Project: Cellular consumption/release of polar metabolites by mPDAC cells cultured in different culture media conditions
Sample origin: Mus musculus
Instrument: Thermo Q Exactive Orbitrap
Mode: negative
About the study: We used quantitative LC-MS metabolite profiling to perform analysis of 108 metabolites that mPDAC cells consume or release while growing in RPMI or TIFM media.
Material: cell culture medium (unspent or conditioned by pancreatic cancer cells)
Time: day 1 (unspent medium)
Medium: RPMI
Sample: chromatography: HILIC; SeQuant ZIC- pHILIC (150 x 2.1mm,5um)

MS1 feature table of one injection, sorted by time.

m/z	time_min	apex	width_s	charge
227.999	4.20	1.9e4	14	-
76.971	4.22	1.2e5	23	-
144.068	4.22	2.2e4	17	-
115.004	4.24	4.1e4	73	-
163.091	4.24	2.4e4	12	-
116.026	4.26	1.8e4	35	-
175.026	4.28	3.1e4	19	-
336.901	4.30	1.0e5	93	-
96.978	4.32	1.3e5	39	-
115.034	4.34	3.6e4	10	-
357.104	4.34	3.1e4	17	-
126.954	4.34	3.0e4	12	-
380.908	4.34	2.9e4	34	-
638.175	4.34	2.6e4	22	-
111.021	4.36	1.5e5	13	-
194.047	4.36	7.2e4	12	-
144.050	4.36	6.2e4	6	-
166.959	4.36	5.4e4	207	-
255.994	4.36	2.3e4	7	-
207.089	4.38	3.0e4	15	-
176.896	4.42	2.2e4	24	-
420.858	4.42	2.1e4	81	-
212.004	4.44	7.3e4	13	-
104.004	4.44	2.1e4	15	-
865.180	4.44	1.8e4	10	-
204.068	4.46	1.7e5	15	1
220.938	4.46	3.9e4	56	-
125.901	4.46	3.2e4	32	-
161.047	4.49	4.1e4	22	-
136.992	4.49	3.9e4	15	-
201.078	4.49	3.3e4	17	-
162.961	4.51	2.8e4	46	-
281.110	4.53	5.5e4	19	-
94.984	4.53	3.9e4	43	-
81.046	4.53	2.1e4	21	-
194.917	4.53	2.0e4	10	-
144.050	4.57	2.0e5	16	-
188.067	4.57	3.6e4	19	-
668.303	4.57	2.0e4	10	-
181.102	4.59	1.3e5	17	-
116.026	4.59	2.2e4	15	-
294.906	4.59	1.9e4	63	-
267.093	4.61	4.0e4	17	-
179.036	4.61	3.6e4	21	-
115.041	4.63	5.5e4	23	-
415.981	4.63	3.3e4	17	-
337.901	4.63	2.6e4	64	-
638.195	4.63	2.4e4	27	-
94.978	4.65	3.4e4	24	-
186.042	4.65	2.4e4	12	-
662.402	4.65	2.1e4	10	-
222.079	4.67	5.2e4	18	-
398.876	4.67	2.4e4	10	-
257.927	4.67	2.1e4	66	-
668.269	4.67	1.8e4	11	-
104.004	4.69	2.2e4	13	-
76.971	4.71	1.2e5	21	-
103.041	4.71	2.0e4	40	-
80.012	4.73	9.2e4	291	-
358.883	4.73	2.9e4	38	-
137.941	4.73	2.8e4	69	-
159.550	4.75	3.5e4	28	-
105.003	4.75	3.1e4	117	-
174.963	4.75	1.8e4	53	-
242.963	4.77	2.6e4	34	-
227.999	4.79	1.8e5	15	-
320.898	4.81	3.7e4	133	-
192.035	4.81	3.0e4	12	-
187.063	4.81	2.0e4	17	-
200.004	4.81	1.8e4	15	-
104.004	4.83	2.1e4	10	-
145.985	4.83	2.0e4	68	-
118.034	4.85	5.2e4	15	-
87.009	4.85	5.1e4	19	-
280.117	4.85	2.6e4	18	-
292.142	4.85	2.0e4	18	-
138.021	4.85	1.9e4	28	-
227.130	4.85	1.9e4	42	-
139.065	4.87	2.0e5	15	-
90.019	4.87	1.7e5	13	-
76.971	4.89	1.2e5	5	-
389.094	4.89	3.8e4	18	-
100.023	4.89	2.2e4	10	-
220.104	4.89	2.1e4	8	-
234.923	4.89	1.8e4	6	-
135.946	4.93	7.1e4	112	-
185.014	4.97	7.8e4	13	-
141.925	4.97	3.9e4	86	-
332.862	4.97	2.0e4	22	-
312.174	4.97	1.9e4	55	-
513.168	4.97	1.9e4	55	-
284.943	4.99	2.0e5	14	-
76.970	4.99	1.3e5	6	-
258.923	4.99	7.5e4	162	-
362.921	4.99	4.9e4	11	-
286.940	4.99	2.6e4	12	-
104.004	4.99	2.5e4	41	-
177.042	5.03	5.7e4	17	-
112.972	5.03	4.7e4	12	-
285.943	5.03	2.9e4	12	-
638.201	5.03	2.4e4	8	-
865.171	5.03	2.1e4	11	-
142.052	5.05	3.7e4	17	-
335.054	5.07	1.9e4	7	-
277.020	5.11	7.3e4	19	1
450.986	5.11	2.0e4	23	-
423.934	5.11	1.9e4	44	-
144.104	5.11	1.8e4	11	-
159.554	5.13	3.4e4	22	-
112.052	5.15	8.7e4	13	-
115.004	5.15	2.9e4	19	-
298.916	5.17	7.6e4	222	-
400.058	5.17	5.5e4	14	-
149.048	5.19	6.1e4	13	-
322.080	5.19	3.0e4	17	-
500.093	5.19	2.4e4	18	-
236.095	5.19	2.2e4	18	-
111.962	5.19	1.8e4	14	-
76.971	5.21	1.4e5	18	-
392.072	5.21	6.3e4	17	-
401.102	5.21	3.1e4	19	-
148.045	5.21	2.4e4	16	-
409.088	5.21	2.1e4	14	-
424.068	5.21	2.0e4	7	-
134.037	5.23	6.5e4	16	-
226.132	5.23	2.3e4	16	-
137.992	5.23	2.0e4	30	-
335.069	5.23	1.9e4	8	-
233.976	5.25	2.3e4	17	-
80.966	5.27	4.4e4	74	-
244.086	5.27	2.1e4	17	-
417.049	5.29	4.8e4	17	-
115.922	5.31	2.7e4	49	-
297.919	5.33	2.4e4	99	-
231.991	5.33	2.3e4	17	-
865.184	5.33	2.2e4	8	-
275.937	5.33	2.2e4	70	-
152.048	5.33	2.1e4	17	-
335.051	5.33	1.9e4	8	-
243.083	5.35	1.5e5	18	-
257.921	5.35	4.1e4	14	-
84.952	5.37	1.5e5	13	-
258.917	5.37	1.4e5	13	-
334.899	5.37	6.5e4	16	-
164.065	5.37	3.1e4	8	-
145.025	5.39	7.3e4	19	-
153.088	5.39	6.5e4	17	-
130.052	5.39	2.4e4	84	-
76.971	5.41	1.4e5	12	-
260.061	5.41	7.7e4	18	-
147.046	5.41	6.3e4	18	-
94.978	5.41	4.2e4	22	-
148.008	5.41	2.8e4	16	-
179.086	5.41	2.3e4	18	-
238.110	5.41	2.2e4	67	-
327.026	5.43	4.9e4	12	-
329.023	5.43	2.7e4	8	-
263.999	5.43	2.6e4	12	-
348.973	5.43	2.4e4	13	-
129.093	5.43	2.0e4	37	-
351.135	5.45	3.7e4	8	-
248.056	5.45	2.5e4	14	-
204.066	5.45	2.4e4	18	-
865.163	5.45	1.9e4	32	-
662.391	5.45	1.9e4	14	-
135.069	5.47	1.2e5	17	-
133.062	5.47	8.5e4	16	-
173.103	5.47	5.5e4	17	-
408.144	5.47	3.6e4	13	-
166.019	5.47	2.2e4	17	-
243.064	5.49	1.2e5	17	-
111.021	5.49	9.3e4	19	-
306.060	5.49	3.8e4	12	-
159.555	5.49	3.4e4	19	-
115.004	5.49	2.9e4	14	-
638.207	5.49	2.7e4	43	-
340.036	5.51	2.9e4	17	-
416.017	5.53	4.1e4	20	-
164.080	5.53	3.4e4	16	-
139.977	5.53	2.4e4	44	-
170.033	5.55	3.3e4	17	-
159.031	5.55	1.9e4	30	-
265.077	5.57	5.1e4	20	-
163.062	5.57	4.3e4	19	-
181.052	5.57	2.8e4	20	-
251.061	5.59	2.3e4	14	-
194.898	5.59	2.1e4	37	-
192.034	5.59	2.1e4	23	-
668.237	5.59	1.9e4	10	-
208.063	5.63	5.5e4	22	-
167.036	5.63	3.5e4	12	-
638.217	5.63	2.7e4	12	-
156.068	5.63	2.1e4	42	-
352.860	5.63	2.1e4	84	-
94.972	5.63	2.0e4	16	-
253.077	5.65	2.3e4	16	-
553.871	5.65	2.1e4	6	-
92.035	5.67	2.0e5	6	-
164.037	5.67	2.4e4	31	-
241.110	5.69	8.4e4	22	-
